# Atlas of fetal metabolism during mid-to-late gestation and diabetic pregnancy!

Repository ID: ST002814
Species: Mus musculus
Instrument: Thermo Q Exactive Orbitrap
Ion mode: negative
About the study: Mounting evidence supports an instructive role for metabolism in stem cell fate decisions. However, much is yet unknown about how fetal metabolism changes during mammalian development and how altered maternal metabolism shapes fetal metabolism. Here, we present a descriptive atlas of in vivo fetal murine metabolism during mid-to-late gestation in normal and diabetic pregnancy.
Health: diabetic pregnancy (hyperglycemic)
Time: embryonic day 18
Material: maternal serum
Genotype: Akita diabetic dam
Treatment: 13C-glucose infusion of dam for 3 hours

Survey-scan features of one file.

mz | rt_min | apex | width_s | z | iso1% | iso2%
117.0361 | 7.33 | 4.5e5 | 30 | - | - | -
90.0172 | 7.33 | 3.7e5 | 36 | - | - | -
100.0290 | 7.33 | 3.5e5 | 32 | - | - | -
262.0556 | 7.33 | 3.5e5 | 41 | - | - | -
145.0534 | 7.33 | 3.4e5 | 15 | - | - | -
216.0021 | 7.33 | 3.0e5 | 42 | - | - | -
215.0517 | 7.33 | 2.9e5 | 27 | - | - | -
86.0312 | 7.33 | 2.6e5 | 32 | - | - | -
99.0071 | 7.33 | 2.4e5 | 36 | - | - | -
166.0607 | 7.33 | 2.2e5 | 36 | - | - | -
72.9916 | 7.33 | 2.1e5 | 42 | - | - | -
187.0708 | 7.33 | 1.8e5 | 27 | - | - | -
309.0862 | 7.33 | 1.8e5 | 27 | - | - | -
134.0434 | 7.33 | 1.8e5 | 32 | - | - | -
221.0960 | 7.33 | 1.6e5 | 30 | - | - | -
270.0642 | 7.33 | 1.2e5 | 21 | - | - | -
277.0576 | 7.33 | 1.2e5 | 15 | - | - | -
390.1419 | 7.33 | 1.1e5 | 30 | - | - | -
300.1005 | 7.33 | 1.1e5 | 27 | - | - | -
180.0853 | 7.33 | 8.9e4 | 18 | - | - | -
222.0608 | 7.38 | 5.4e5 | 36 | - | - | -
307.0796 | 7.38 | 5.3e5 | 30 | 1 | 27 | -
83.0123 | 7.38 | 4.3e5 | 36 | - | - | -
79.9554 | 7.38 | 4.1e5 | 21 | - | - | -
228.0801 | 7.38 | 3.7e5 | 24 | - | - | -
75.0072 | 7.38 | 3.5e5 | 44 | - | - | -
215.0778 | 7.38 | 3.4e5 | 36 | - | - | -
217.0607 | 7.38 | 3.1e5 | 15 | - | - | -
179.0269 | 7.38 | 3.0e5 | 30 | - | - | -
220.9628 | 7.38 | 2.9e5 | 39 | - | - | -
178.9907 | 7.38 | 2.7e5 | 26 | - | - | -
89.0005 | 7.38 | 2.6e5 | 36 | - | - | -
89.0412 | 7.38 | 2.3e5 | 36 | - | - | -
215.9495 | 7.38 | 2.1e5 | 42 | - | - | -
147.0470 | 7.38 | 1.9e5 | 24 | - | - | -
269.0865 | 7.38 | 1.8e5 | 24 | - | - | -
89.0199 | 7.38 | 1.7e5 | 21 | - | - | -
225.0603 | 7.38 | 1.6e5 | 32 | - | - | -
372.1186 | 7.38 | 1.6e5 | 42 | - | - | -
145.0713 | 7.38 | 1.5e5 | 18 | - | - | -
181.0368 | 7.38 | 1.5e5 | 21 | - | - | -
87.0346 | 7.38 | 1.4e5 | 32 | - | - | -
112.9911 | 7.38 | 1.3e5 | 27 | - | - | -
107.0334 | 7.38 | 1.1e5 | 21 | - | - | -
498.1376 | 7.38 | 1.1e5 | 30 | - | - | -
173.0440 | 7.38 | 1.1e5 | 27 | - | - | -
100.9959 | 7.38 | 1.0e5 | 24 | - | - | -
118.9991 | 7.38 | 9.4e4 | 24 | - | - | -
185.0471 | 7.38 | 9.3e4 | 12 | - | - | -
223.0103 | 7.38 | 8.9e4 | 33 | - | - | -
286.9766 | 7.38 | 7.6e4 | 18 | - | - | -
215.1123 | 7.43 | 5.7e5 | 18 | - | - | -
202.0708 | 7.43 | 5.5e5 | 24 | - | - | -
146.0576 | 7.43 | 4.4e5 | 24 | - | - | -
179.0295 | 7.43 | 3.9e5 | 27 | - | - | -
298.1129 | 7.43 | 3.2e5 | 51 | - | - | -
124.0095 | 7.43 | 3.0e5 | 24 | - | - | -
288.0746 | 7.43 | 2.6e5 | 18 | - | - | -
270.0755 | 7.43 | 2.6e5 | 21 | - | - | -
179.0825 | 7.43 | 2.5e5 | 27 | - | - | -
73.0279 | 7.43 | 2.3e5 | 33 | - | - | -
125.0028 | 7.43 | 2.1e5 | 27 | - | - | -
124.0120 | 7.43 | 2.1e5 | 21 | - | - | -
129.0370 | 7.43 | 1.9e5 | 24 | - | - | -
108.0108 | 7.43 | 1.8e5 | 15 | - | - | -
148.0503 | 7.43 | 1.7e5 | 33 | - | - | -
103.9973 | 7.43 | 1.6e5 | 99 | - | - | -
146.0165 | 7.43 | 1.6e5 | 15 | - | - | -
141.0153 | 7.43 | 1.4e5 | 36 | - | - | -
152.0540 | 7.43 | 1.3e5 | 30 | - | - | -
97.0279 | 7.43 | 1.3e5 | 27 | - | - | -
303.1042 | 7.43 | 1.1e5 | 18 | - | - | -
126.0262 | 7.43 | 1.1e5 | 21 | - | - | -
555.1929 | 7.43 | 1.1e5 | 18 | - | - | -
559.2061 | 7.43 | 8.7e4 | 27 | - | - | -
145.0804 | 7.48 | 5.7e5 | 24 | - | - | -
123.9700 | 7.48 | 4.5e5 | 18 | - | - | -
372.1279 | 7.48 | 3.8e5 | 42 | - | - | -
145.0150 | 7.48 | 3.2e5 | 18 | - | - | -
299.0968 | 7.48 | 3.0e5 | 27 | - | - | -
314.1167 | 7.48 | 2.5e5 | 18 | - | - | -
335.0938 | 7.48 | 2.5e5 | 33 | - | - | -
379.1438 | 7.48 | 2.2e5 | 42 | - | - | -
145.0679 | 7.48 | 1.9e5 | 15 | - | - | -
376.1337 | 7.48 | 1.9e5 | 42 | - | - | -
191.0548 | 7.48 | 1.8e5 | 24 | - | - | -
125.0340 | 7.48 | 1.7e5 | 21 | - | - | -
549.1729 | 7.48 | 1.7e5 | 30 | - | - | -
492.1175 | 7.48 | 1.6e5 | 30 | - | - | -
315.1185 | 7.48 | 1.4e5 | 12 | - | - | -
130.0402 | 7.48 | 1.2e5 | 18 | - | - | -
259.0562 | 7.48 | 1.1e5 | 24 | - | - | -
199.0541 | 7.48 | 1.1e5 | 47 | - | - | -
145.0740 | 7.48 | 1.0e5 | 12 | - | - | -
309.1082 | 7.48 | 1.0e5 | 12 | - | - | -
255.0621 | 7.48 | 1.0e5 | 21 | - | - | -
313.1113 | 7.53 | 5.4e5 | 18 | - | - | -
124.0430 | 7.53 | 5.1e5 | 30 | - | - | -
113.0340 | 7.53 | 4.9e5 | 21 | - | - | -
317.1282 | 7.53 | 4.4e5 | 18 | - | - | -
195.1227 | 7.53 | 4.2e5 | 24 | - | - | -
188.1025 | 7.53 | 4.0e5 | 21 | - | - | -
253.0553 | 7.53 | 3.6e5 | 24 | - | - | -
553.1863 | 7.53 | 3.5e5 | 33 | 1 | 39 | -
371.1162 | 7.53 | 2.8e5 | 45 | - | - | -
391.1003 | 7.53 | 2.5e5 | 15 | - | - | -
123.9888 | 7.53 | 2.3e5 | 33 | - | - | -
203.0191 | 7.53 | 2.3e5 | 21 | - | - | -
114.0181 | 7.53 | 2.0e5 | 24 | - | - | -
356.1481 | 7.53 | 1.7e5 | 18 | - | - | -
275.0454 | 7.53 | 1.1e5 | 36 | - | - | -
254.0587 | 7.53 | 1.1e5 | 18 | - | - | -
194.0283 | 7.53 | 8.6e4 | 15 | - | - | -
123.9918 | 7.58 | 4.5e5 | 29 | - | - | -
145.0426 | 7.58 | 4.2e5 | 21 | - | - | -
547.1662 | 7.58 | 3.8e5 | 33 | - | - | -
195.0592 | 7.58 | 3.7e5 | 18 | - | - | -
269.0972 | 7.58 | 2.8e5 | 15 | - | - | -
79.9555 | 7.58 | 2.5e5 | 12 | - | - | -
548.1697 | 7.58 | 2.2e5 | 24 | - | - | -
418.1118 | 7.58 | 2.0e5 | 15 | - | - | -
175.0710 | 7.58 | 1.8e5 | 12 | - | - | -
161.0551 | 7.58 | 1.7e5 | 12 | - | - | -
550.1765 | 7.58 | 1.5e5 | 27 | - | - | -
236.0763 | 7.58 | 1.3e5 | 18 | - | - | -
552.1861 | 7.58 | 1.1e5 | 21 | - | - | -
159.0282 | 7.58 | 1.1e5 | 21 | - | - | -
217.0816 | 7.64 | 5.0e5 | 15 | - | - | -
194.9756 | 7.64 | 3.5e5 | 15 | - | - | -
225.0981 | 7.64 | 3.0e5 | 18 | - | - | -
299.1175 | 7.64 | 2.8e5 | 18 | - | - | -
196.0272 | 7.64 | 2.5e5 | 15 | - | - | -
239.0761 | 7.64 | 2.2e5 | 18 | - | - | -
218.0661 | 7.64 | 2.0e5 | 47 | - | - | -
365.1191 | 7.64 | 1.8e5 | 12 | - | - | -
343.0443 | 7.64 | 1.6e5 | 12 | - | - | -
190.0343 | 7.64 | 1.4e5 | 30 | - | - | -
249.0539 | 7.64 | 1.3e5 | 12 | - | - | -
264.1080 | 7.64 | 1.3e5 | 12 | - | - | -
466.1211 | 7.64 | 1.1e5 | 12 | - | - | -
111.0072 | 7.64 | 9.1e4 | 68 | - | - | -
147.0282 | 7.68 | 5.7e5 | 74 | - | - | -
168.0230 | 7.68 | 3.8e5 | 12 | - | - | -
145.0491 | 7.68 | 3.5e5 | 29 | - | - | -
371.0814 | 7.68 | 3.4e5 | 24 | - | - | -
191.0651 | 7.68 | 2.8e5 | 18 | - | - | -
341.1076 | 7.68 | 2.7e5 | 67 | - | - | -
436.1112 | 7.68 | 2.6e5 | 21 | - | - | -
130.9993 | 7.68 | 2.2e5 | 18 | - | - | -
170.9954 | 7.68 | 2.2e5 | 27 | - | - | -
283.9858 | 7.68 | 2.1e5 | 15 | - | - | -
460.0979 | 7.68 | 2.0e5 | 21 | - | - | -
254.0420 | 7.68 | 1.6e5 | 14 | - | - | -
505.0376 | 7.68 | 1.2e5 | 14 | - | - | -
578.1484 | 7.73 | 4.7e5 | 12 | 1 | 37 | -
454.0432 | 7.73 | 3.7e5 | 14 | - | - | -
144.0048 | 7.73 | 3.4e5 | 62 | - | - | -
291.1184 | 7.73 | 3.2e5 | 27 | - | - | -
355.1231 | 7.73 | 2.6e5 | 36 | - | - | -
805.1343 | 7.73 | 1.4e5 | 12 | - | - | -
299.0235 | 7.73 | 1.4e5 | 12 | - | - | -
183.0279 | 7.73 | 1.4e5 | 123 | - | - | -
444.1703 | 7.73 | 1.3e5 | 15 | - | - | -
147.0558 | 7.73 | 8.7e4 | 12 | - | - | -
157.0490 | 7.73 | 7.6e4 | 27 | - | - | -
824.0834 | 7.78 | 5.0e5 | 12 | 2 | 60 | -
461.0821 | 7.78 | 3.2e5 | 12 | - | - | -
462.0658 | 7.78 | 3.0e5 | 15 | - | - | -
839.1279 | 7.78 | 2.9e5 | 15 | - | - | -
587.0887 | 7.78 | 2.5e5 | 12 | - | - | -
273.0719 | 7.78 | 2.4e5 | 36 | - | - | -
513.0841 | 7.78 | 2.4e5 | 15 | - | - | -
545.1021 | 7.78 | 1.5e5 | 12 | - | - | -
114.0543 | 7.78 | 7.8e4 | 60 | - | - | -
616.0950 | 7.83 | 5.8e5 | 17 | 1 | 29 | -
329.1112 | 7.83 | 4.9e5 | 24 | - | - | -
164.0386 | 7.83 | 4.6e5 | 18 | - | - | -
328.9427 | 7.83 | 3.4e5 | 18 | - | - | -
329.0847 | 7.83 | 3.4e5 | 33 | - | - | -
311.0182 | 7.83 | 2.5e5 | 21 | - | - | -
328.9971 | 7.83 | 2.4e5 | 18 | - | - | -
244.0002 | 7.83 | 2.3e5 | 18 | - | - | -
576.0895 | 7.83 | 1.9e5 | 15 | - | - | -
90.9697 | 7.83 | 1.7e5 | 24 | - | - | -
183.9905 | 7.83 | 1.5e5 | 18 | - | - | -
540.1156 | 7.83 | 1.3e5 | 20 | - | - | -
337.0184 | 7.87 | 5.4e5 | 21 | - | - | -
73.2306 | 7.87 | 5.4e5 | 15 | - | - | -
663.0579 | 7.87 | 5.1e5 | 18 | - | - | -
291.1042 | 7.87 | 5.1e5 | 30 | - | - | -
80.1197 | 7.87 | 4.5e5 | 15 | - | - | -
496.0426 | 7.87 | 4.2e5 | 15 | - | - | -
816.0954 | 7.87 | 4.2e5 | 15 | 2 | 90 | -
725.0575 | 7.87 | 4.1e5 | 18 | - | - | -
291.1489 | 7.87 | 4.0e5 | 24 | - | - | -
72.7706 | 7.87 | 4.0e5 | 30 | - | - | -
155.9979 | 7.87 | 4.0e5 | 15 | - | - | -
823.1508 | 7.87 | 3.8e5 | 18 | 1 | 50 | -
168.0048 | 7.87 | 3.8e5 | 21 | - | - | -
291.0153 | 7.87 | 3.7e5 | 20 | - | - | -
284.0313 | 7.87 | 2.7e5 | 18 | - | - | -
291.0505 | 7.87 | 2.6e5 | 24 | - | - | -
291.1090 | 7.87 | 2.5e5 | 33 | - | - | -
291.0413 | 7.87 | 1.8e5 | 17 | - | - | -
476.0821 | 7.87 | 1.7e5 | 12 | - | - | -
459.1201 | 7.87 | 1.5e5 | 27 | - | - | -
272.0318 | 7.87 | 1.0e5 | 21 | - | - | -
256.2353 | 7.87 | 8.1e4 | 351 | - | - | -
77.2962 | 7.87 | 8.0e4 | 15 | - | - | -
321.0405 | 7.92 | 4.2e5 | 15 | - | - | -
164.0159 | 7.92 | 4.2e5 | 24 | - | - | -
169.9750 | 7.92 | 4.1e5 | 21 | - | - | -
583.1714 | 7.92 | 3.6e5 | 30 | - | - | -
156.0269 | 7.92 | 3.3e5 | 15 | - | - | -
155.9934 | 7.92 | 2.3e5 | 15 | - | - | -
600.1175 | 7.92 | 2.2e5 | 21 | - | - | -
164.0244 | 7.92 | 2.2e5 | 18 | - | - | -
145.5382 | 7.92 | 1.5e5 | 24 | - | - | -
167.9591 | 7.92 | 9.2e4 | 18 | - | - | -
71.6769 | 7.92 | 8.7e4 | 12 | - | - | -
74.0232 | 7.92 | 8.6e4 | 21 | - | - | -
146.0442 | 7.97 | 5.2e5 | 27 | - | - | -
808.1063 | 7.97 | 3.9e5 | 15 | 2 | 79 | -
497.0421 | 7.97 | 3.7e5 | 21 | - | - | -
647.0806 | 7.97 | 3.4e5 | 15 | - | - | -
800.1172 | 7.97 | 3.1e5 | 15 | 2 | 52 | -
801.1182 | 7.97 | 2.8e5 | 15 | - | - | -
313.0160 | 7.97 | 2.5e5 | 21 | - | - | -
163.9968 | 7.97 | 2.5e5 | 27 | - | - | -
71.4544 | 7.97 | 2.2e5 | 18 | - | - | -
268.0541 | 7.97 | 1.9e5 | 18 | - | - | -
212.0639 | 7.97 | 1.7e5 | 21 | - | - | -
665.0677 | 7.97 | 1.2e5 | 15 | - | - | -
966.1356 | 7.97 | 9.0e4 | 12 | - | - | -
138.0180 | 7.97 | 7.2e4 | 133 | - | - | -
605.1408 | 8.02 | 5.5e5 | 18 | 1 | 35 | -
156.0279 | 8.02 | 5.0e5 | 18 | - | - | -
504.1241 | 8.02 | 4.7e5 | 18 | 1 | 37 | -
78.2630 | 8.02 | 4.1e5 | 21 | - | - | -
123.0415 | 8.02 | 3.8e5 | 27 | - | - | -
493.1139 | 8.02 | 2.3e5 | 27 | - | - | -
248.0174 | 8.02 | 1.7e5 | 12 | - | - | -
182.8968 | 8.02 | 1.5e5 | 147 | - | - | -
471.0803 | 8.02 | 1.5e5 | 12 | - | - | -
568.1008 | 8.02 | 1.2e5 | 15 | - | - | -
244.0583 | 8.02 | 7.8e4 | 22 | - | - | -
488.1462 | 8.08 | 4.3e5 | 22 | 1 | 47 | -
335.0333 | 8.08 | 3.9e5 | 28 | 1 | 20 | -
941.1691 | 8.08 | 3.2e5 | 18 | - | - | -
943.1691 | 8.08 | 2.2e5 | 18 | - | - | -
313.0815 | 8.08 | 2.1e5 | 21 | - | - | -
470.0804 | 8.08 | 2.1e5 | 15 | - | - | -
253.0304 | 8.08 | 1.4e5 | 25 | - | - | -
228.0228 | 8.08 | 1.3e5 | 21 | - | - | -
156.9994 | 8.08 | 1.3e5 | 15 | - | - | -
793.1282 | 8.08 | 9.1e4 | 16 | - | - | -
156.0331 | 8.08 | 8.6e4 | 21 | - | - | -
78.5135 | 8.08 | 7.3e4 | 16 | - | - | -
156.0719 | 8.12 | 4.5e5 | 21 | - | - | -
160.0599 | 8.12 | 3.2e5 | 19 | - | - | -
242.9956 | 8.12 | 2.3e5 | 28 | - | - | -
495.0395 | 8.12 | 1.2e5 | 13 | - | - | -
919.1998 | 8.12 | 8.1e4 | 16 | - | - | -
166.0208 | 8.18 | 4.0e5 | 28 | 2 | 11 | -
312.8996 | 8.18 | 2.6e5 | 22 | - | - | -
150.0383 | 8.18 | 2.1e5 | 41 | - | - | -
252.0172 | 8.18 | 1.9e5 | 22 | - | - | -
149.0342 | 8.18 | 1.4e5 | 10 | - | - | -
222.4829 | 8.18 | 1.2e5 | 60 | - | - | -
177.0390 | 8.18 | 1.0e5 | 19 | - | - | -
802.2051 | 8.18 | 8.7e4 | 13 | - | - | -
300.0474 | 8.18 | 6.2e4 | 19 | - | - | -
176.9918 | 8.23 | 3.4e5 | 22 | 2 | 22 | -
177.9911 | 8.23 | 2.7e5 | 19 | - | - | -
607.1294 | 8.23 | 1.9e5 | 19 | - | - | -
667.0542 | 8.23 | 1.4e5 | 16 | 1 | 59 | 62
218.0294 | 8.23 | 8.6e4 | 29 | - | - | -
275.0451 | 8.23 | 7.5e4 | 22 | - | - | -
265.0070 | 8.23 | 4.8e4 | 12 | - | - | -
157.0489 | 8.23 | 4.7e4 | 88 | - | - | -
483.1081 | 8.29 | 1.4e5 | 25 | - | - | -
371.0813 | 8.29 | 1.2e5 | 19 | - | - | -
397.0774 | 8.29 | 1.0e5 | 19 | - | - | -
666.0541 | 8.29 | 8.5e4 | 12 | - | - | -
116.0337 | 8.29 | 7.4e4 | 38 | - | - | -
347.1278 | 8.29 | 6.7e4 | 22 | - | - | -
142.0492 | 8.29 | 6.5e4 | 19 | - | - | -
516.1121 | 8.29 | 5.9e4 | 15 | - | - | -
254.0331 | 8.29 | 5.8e4 | 22 | - | - | -
216.0694 | 8.29 | 5.4e4 | 19 | - | - | -
254.2478 | 8.29 | 4.3e4 | 85 | - | - | -
229.0105 | 8.34 | 3.6e5 | 19 | - | - | -
85.0279 | 8.34 | 3.3e5 | 35 | - | - | -
173.4953 | 8.34 | 3.1e5 | 22 | - | - | -
463.0953 | 8.34 | 2.4e5 | 19 | - | - | -
294.9922 | 8.34 | 1.6e5 | 32 | - | - | -
191.0894 | 8.34 | 1.4e5 | 19 | - | - | -
191.0483 | 8.34 | 1.4e5 | 22 | - | - | -
147.0490 | 8.34 | 1.1e5 | 19 | - | - | -
147.0751 | 8.34 | 1.1e5 | 25 | - | - | -
485.0642 | 8.34 | 1.0e5 | 19 | - | - | -
191.0087 | 8.34 | 9.2e4 | 19 | - | - | -
174.0150 | 8.34 | 7.9e4 | 15 | - | - | -
129.0335 | 8.34 | 7.1e4 | 32 | - | - | -
129.0569 | 8.34 | 6.8e4 | 22 | - | - | -
547.1356 | 8.34 | 6.4e4 | 32 | - | - | -
501.1188 | 8.34 | 6.3e4 | 22 | - | - | -
379.0668 | 8.34 | 6.1e4 | 19 | - | - | -
662.0592 | 8.34 | 5.4e4 | 12 | - | - | -
209.1100 | 8.34 | 4.9e4 | 25 | - | - | -
501.0418 | 8.34 | 4.2e4 | 15 | - | - | -
176.0179 | 8.34 | 3.1e4 | 19 | - | - | -
190.0165 | 8.39 | 4.6e5 | 25 | - | - | -
348.9962 | 8.39 | 4.3e5 | 19 | 1 | 16 | 15
172.9964 | 8.39 | 3.4e5 | 19 | - | - | -
363.0318 | 8.39 | 2.2e5 | 19 | - | - | -
505.0774 | 8.39 | 2.0e5 | 32 | 1 | 32 | -
313.0032 | 8.39 | 1.9e5 | 32 | - | - | -
381.0422 | 8.39 | 1.9e5 | 19 | - | - | -
115.0488 | 8.39 | 1.6e5 | 22 | - | - | -
152.0450 | 8.39 | 1.6e5 | 32 | - | - | -
337.0401 | 8.39 | 1.4e5 | 29 | - | - | -
173.9938 | 8.39 | 1.4e5 | 15 | - | - | -
260.0222 | 8.39 | 1.4e5 | 25 | - | - | -
255.0462 | 8.39 | 1.3e5 | 25 | - | - | -
355.0503 | 8.39 | 1.2e5 | 26 | - | - | -
83.0122 | 8.39 | 9.8e4 | 38 | - | - | -
277.1135 | 8.39 | 9.1e4 | 12 | - | - | -
191.0272 | 8.39 | 9.0e4 | 29 | - | - | -
382.0441 | 8.39 | 8.1e4 | 19 | - | - | -
365.0344 | 8.39 | 7.7e4 | 19 | - | - | -
147.0337 | 8.39 | 6.6e4 | 25 | - | - | -
389.0658 | 8.39 | 5.4e4 | 19 | - | - | -
533.1331 | 8.39 | 4.5e4 | 26 | - | - | -
551.1437 | 8.39 | 3.8e4 | 19 | - | - | -
400.0538 | 8.39 | 3.4e4 | 12 | - | - | -
94.9690 | 8.39 | 3.4e4 | 117 | - | - | -
165.0388 | 8.44 | 3.8e5 | 32 | 1 | 9 | -
194.0284 | 8.44 | 3.5e5 | 32 | 1 | 21 | 14
197.0383 | 8.44 | 3.1e5 | 29 | - | - | -
404.0647 | 8.44 | 1.5e5 | 22 | 1 | 26 | -
422.0761 | 8.44 | 1.3e5 | 22 | 1 | 28 | -
215.0491 | 8.44 | 1.2e5 | 29 | - | - | -
427.0514 | 8.44 | 1.2e5 | 19 | - | - | -
409.0411 | 8.44 | 1.1e5 | 19 | - | - | -
407.0753 | 8.44 | 1.0e5 | 22 | - | - | -
425.0862 | 8.44 | 8.3e4 | 22 | - | - | -
122.0230 | 8.44 | 6.6e4 | 23 | - | - | -
426.0200 | 8.44 | 5.1e4 | 12 | - | - | -
217.0145 | 8.44 | 5.0e4 | 22 | - | - | -
303.1300 | 8.44 | 4.8e4 | 15 | - | - | -
168.0485 | 8.44 | 4.2e4 | 91 | - | - | -
144.9739 | 8.44 | 3.7e4 | 92 | - | - | -
426.0555 | 8.44 | 3.6e4 | 13 | - | - | -
146.0265 | 8.44 | 3.6e4 | 15 | - | - | -
443.0114 | 8.44 | 2.7e4 | 12 | - | - | -
175.0233 | 8.49 | 2.1e5 | 23 | - | - | -
166.0129 | 8.49 | 1.8e5 | 19 | - | - | -
521.0547 | 8.49 | 1.6e5 | 32 | 1 | 24 | -
390.9796 | 8.49 | 1.6e5 | 35 | - | - | -
117.0129 | 8.49 | 1.5e5 | 10 | - | - | -
212.0390 | 8.49 | 1.4e5 | 29 | - | - | -
241.0111 | 8.49 | 1.2e5 | 19 | - | - | -
191.0095 | 8.49 | 1.1e5 | 23 | - | - | -
134.0345 | 8.49 | 1.1e5 | 32 | - | - | -
258.0373 | 8.49 | 1.1e5 | 20 | - | - | -
386.0545 | 8.49 | 9.2e4 | 22 | - | - | -
103.9973 | 8.49 | 7.7e4 | 117 | - | - | -
130.9970 | 8.49 | 7.4e4 | 44 | - | - | -
120.0109 | 8.49 | 7.2e4 | 23 | - | - | -
174.0503 | 8.49 | 6.2e4 | 16 | - | - | -
553.0736 | 8.49 | 5.5e4 | 16 | - | - | -
208.0449 | 8.49 | 5.4e4 | 25 | - | - | -
312.0066 | 8.49 | 4.3e4 | 25 | - | - | -
151.0407 | 8.49 | 4.0e4 | 32 | - | - | -
90.0172 | 8.49 | 3.9e4 | 25 | - | - | -
405.0877 | 8.49 | 3.7e4 | 15 | - | - | -
182.9460 | 8.49 | 3.5e4 | 23 | - | - | -
238.1267 | 8.49 | 2.7e4 | 32 | - | - | -
99.0071 | 8.54 | 5.7e5 | 25 | - | - | -
117.0038 | 8.54 | 4.3e5 | 13 | - | - | -
116.9840 | 8.54 | 3.6e5 | 16 | - | - | -
117.0326 | 8.54 | 2.4e5 | 26 | - | - | -
117.0500 | 8.54 | 1.8e5 | 13 | - | - | -
182.9360 | 8.54 | 1.5e5 | 120 | - | - | -
563.1839 | 8.54 | 1.5e5 | 23 | - | - | -
147.0088 | 8.54 | 1.5e5 | 29 | - | - | -
146.9810 | 8.54 | 1.3e5 | 29 | - | - | -
74.0313 | 8.54 | 1.2e5 | 19 | - | - | -
100.0105 | 8.54 | 1.1e5 | 23 | - | - | -
171.0397 | 8.54 | 1.0e5 | 20 | - | - | -
191.0445 | 8.54 | 1.0e5 | 25 | - | - | -
372.9690 | 8.54 | 1.0e5 | 25 | - | - | -
117.0098 | 8.54 | 9.2e4 | 13 | - | - | -
182.9538 | 8.54 | 9.1e4 | 41 | - | - | -
229.0922 | 8.54 | 8.2e4 | 29 | - | - | -
178.0334 | 8.54 | 8.1e4 | 23 | - | - | -
75.0346 | 8.54 | 8.0e4 | 19 | - | - | -
117.0232 | 8.54 | 7.6e4 | 19 | - | - | -
683.1835 | 8.54 | 6.4e4 | 16 | - | - | -
